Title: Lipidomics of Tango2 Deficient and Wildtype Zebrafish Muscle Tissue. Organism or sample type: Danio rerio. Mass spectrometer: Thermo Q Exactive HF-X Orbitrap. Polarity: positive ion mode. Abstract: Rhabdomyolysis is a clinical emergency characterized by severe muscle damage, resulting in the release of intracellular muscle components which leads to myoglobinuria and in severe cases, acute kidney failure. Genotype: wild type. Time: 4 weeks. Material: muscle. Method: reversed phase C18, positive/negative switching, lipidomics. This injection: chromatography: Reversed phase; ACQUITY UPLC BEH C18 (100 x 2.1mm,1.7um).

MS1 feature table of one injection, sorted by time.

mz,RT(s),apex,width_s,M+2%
1194.819,547,4.2e6,8,-
1034.722,547,4.1e6,5,-
599.467,547,3.6e6,7,-
279.093,547,3.3e6,457,-
1602.037,547,3.1e6,8,-
1647.447,547,3.1e6,16,-
702.623,547,2.8e6,11,-
683.607,547,2.7e6,9,-
764.522,548,4.5e7,10,-
1576.033,548,3.8e7,7,56
810.505,548,2.2e7,8,-
1552.033,548,8.7e6,8,50
1557.075,548,7.2e6,9,-
980.278,548,6.5e6,232,-
826.480,548,4.4e6,7,-
661.483,548,2.9e6,5,-
767.462,548,2.3e6,11,-
984.276,548,2.3e6,11,-
1526.019,549,2.3e7,7,63
1594.081,549,1.4e7,14,-
1487.090,549,1.2e7,8,-
1500.002,549,9.6e6,5,59
1650.149,549,7.4e6,14,-
772.550,549,5.0e6,9,-
1530.057,549,4.7e6,22,-
1468.037,549,3.5e6,5,-
354.279,549,3.4e6,5,-
494.566,549,3.3e6,5,-
715.547,549,3.1e6,11,-
1721.468,549,2.9e6,29,-
385.274,549,2.7e6,5,-
712.492,551,4.1e7,8,11
571.472,551,2.8e7,9,-
1544.071,551,1.6e7,5,-
693.525,551,1.1e7,9,-
1494.049,551,8.7e6,6,-
760.490,551,7.1e6,7,-
896.579,551,6.4e6,5,-
1450.998,551,4.2e6,5,-
750.545,551,4.0e6,5,-
